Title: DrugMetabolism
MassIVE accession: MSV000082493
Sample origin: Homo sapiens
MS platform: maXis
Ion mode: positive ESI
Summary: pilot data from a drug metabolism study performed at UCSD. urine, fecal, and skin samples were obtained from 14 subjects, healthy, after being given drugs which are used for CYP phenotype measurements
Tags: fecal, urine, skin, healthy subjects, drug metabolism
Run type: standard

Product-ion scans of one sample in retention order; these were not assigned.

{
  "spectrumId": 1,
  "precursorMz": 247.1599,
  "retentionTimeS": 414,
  "x": [80.946,83.059,124.087,125.089,148.086,206.138,223.962,227.879],
  "y": [10,4,100,5,11,10,5,5]
}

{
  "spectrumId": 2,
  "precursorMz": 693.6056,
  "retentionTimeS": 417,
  "x": [186.004,213.986,218.113,229.140,239.099,268.883,332.982,401.014,437.207,561.413,575.381,633.018,671.009,675.607,689.816,691.408,691.462,693.611],
  "y": [7,7,7,9,7,8,7,7,10,7,7,9,9,27,7,9,9,100]
}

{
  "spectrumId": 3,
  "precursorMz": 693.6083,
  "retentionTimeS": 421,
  "x": [82.945,242.943,289.170,354.072,392.958,411.272,443.141,537.831,561.681,576.604,595.032,605.494,606.861,655.021,675.608,676.612,677.581,693.609],
  "y": [9,8,7,7,8,7,6,7,8,8,8,6,8,11,7,17,7,100]
}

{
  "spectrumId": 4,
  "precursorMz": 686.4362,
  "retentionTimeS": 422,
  "x": [80.950,106.966,234.991,293.950,334.949,350.832,360.271,384.748,384.794,392.785,397.884,407.782,461.906,469.865,473.118,648.900,683.596,686.442],
  "y": [14,13,18,12,20,14,13,13,12,17,14,12,15,13,13,12,14,100]
}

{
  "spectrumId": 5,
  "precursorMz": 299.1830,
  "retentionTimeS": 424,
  "x": [107.969,133.083,173.930,253.174,257.125,299.181],
  "y": [6,7,7,8,11,100]
}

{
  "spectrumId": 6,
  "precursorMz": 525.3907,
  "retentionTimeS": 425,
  "x": [80.946,131.007,215.059,248.937,251.133,296.324,313.891,327.075,381.300,397.343,410.214,413.744,440.956,483.772,522.561,522.599,523.587,525.391],
  "y": [7,6,7,5,7,6,6,7,5,5,6,6,7,6,7,33,14,100]
}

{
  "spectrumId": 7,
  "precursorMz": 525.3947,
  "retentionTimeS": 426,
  "x": [80.945,126.027,184.892,186.945,187.994,190.902,220.848,223.881,259.082,265.056,302.963,323.913,339.053,477.987,521.311,522.600,523.607,525.390],
  "y": [8,12,10,8,8,15,7,9,11,7,7,9,10,7,7,42,12,100]
}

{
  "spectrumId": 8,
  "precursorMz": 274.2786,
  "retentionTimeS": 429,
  "x": [80.945,82.944,83.021,107.970,143.972,206.892,212.829,230.237,272.019,274.276],
  "y": [35,20,7,13,5,9,7,6,8,100]
}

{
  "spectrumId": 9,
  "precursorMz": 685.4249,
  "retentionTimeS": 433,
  "x": [133.965,168.100,208.893,225.043,255.915,267.009,285.837,293.091,321.911,357.205,361.020,394.720,410.952,516.954,525.760,559.939,569.398,671.211],
  "y": [44,44,51,55,45,48,48,40,53,48,56,40,45,47,44,45,100,49]
}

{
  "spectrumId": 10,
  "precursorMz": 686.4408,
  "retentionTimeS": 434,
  "x": [83.022,123.042,154.990,198.859,216.924,226.953,251.146,371.096,371.156,375.958,429.093,430.061,572.275,574.958,620.983,683.452,684.207,686.439],
  "y": [13,11,14,12,13,15,11,12,13,13,13,15,12,17,11,20,12,100]
}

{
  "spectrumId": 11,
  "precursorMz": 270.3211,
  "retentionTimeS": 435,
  "x": [80.948,82.943,187.223,213.982,242.250,254.250,270.318],
  "y": [6,6,8,9,6,6,100]
}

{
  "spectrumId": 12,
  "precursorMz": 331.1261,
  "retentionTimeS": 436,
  "x": [80.947,82.945,90.974,120.081,165.990,183.997,185.992,196.978,207.960,254.115,262.003,267.927,300.074,306.975,314.087,329.111],
  "y": [23,15,18,22,19,18,27,21,13,18,33,24,23,18,12,100]
}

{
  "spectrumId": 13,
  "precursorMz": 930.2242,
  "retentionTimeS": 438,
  "x": [198.853,207.099,209.079,266.997,293.835,352.897,371.100,425.199,425.896,429.090,450.765,459.936,482.746,681.086,706.876,866.015,907.010,930.225],
  "y": [15,15,14,14,14,16,22,13,13,16,13,15,14,15,14,15,22,100]
}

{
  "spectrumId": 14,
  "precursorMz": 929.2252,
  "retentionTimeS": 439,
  "x": [107.960,118.974,198.865,245.862,289.078,299.065,301.059,321.173,345.158,355.070,447.711,448.113,725.026,761.183,817.553,913.302,927.274,929.228],
  "y": [12,14,16,11,15,12,21,12,10,30,12,14,13,15,12,18,12,100]
}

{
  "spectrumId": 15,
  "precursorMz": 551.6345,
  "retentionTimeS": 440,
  "x": [183.967,190.977,193.021,208.894,218.924,220.956,244.848,250.866,256.823,298.352,299.332,326.795,336.931,384.967,533.985,549.110,549.649,551.634],
  "y": [7,8,7,7,7,8,6,6,12,17,8,7,6,7,9,6,8,100]
}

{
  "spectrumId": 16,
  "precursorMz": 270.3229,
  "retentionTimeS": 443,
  "x": [76.971,90.975,124.082,131.058,142.900,186.227,188.864,254.132,255.147],
  "y": [40,51,51,29,21,100,29,97,31]
}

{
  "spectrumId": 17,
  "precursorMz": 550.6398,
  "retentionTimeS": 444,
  "x": [158.974,165.149,184.889,194.015,196.865,206.897,226.953,233.051,298.350,298.860,305.990,317.900,339.153,345.232,385.184,421.300,546.878,548.489],
  "y": [18,35,23,23,41,20,22,22,100,24,20,22,20,20,17,26,18,22]
}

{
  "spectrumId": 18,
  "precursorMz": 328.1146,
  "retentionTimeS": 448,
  "x": [78.029,90.974,120.081,150.093,193.046,238.095,271.122,272.076,272.144,282.061,288.079,290.066,299.066,311.075,314.091,315.092,326.092,328.112],
  "y": [21,21,29,19,20,23,19,19,20,27,32,29,65,60,100,26,24,43]
}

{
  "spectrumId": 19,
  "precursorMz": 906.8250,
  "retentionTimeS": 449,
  "x": [158.965,202.962,226.952,294.937,295.950,362.926,430.911,498.909,566.887,566.914,571.977,634.876,636.771,648.785,702.853,770.836,771.859,817.668],
  "y": [57,6,100,11,8,25,6,12,12,12,7,27,9,6,15,6,6,7]
}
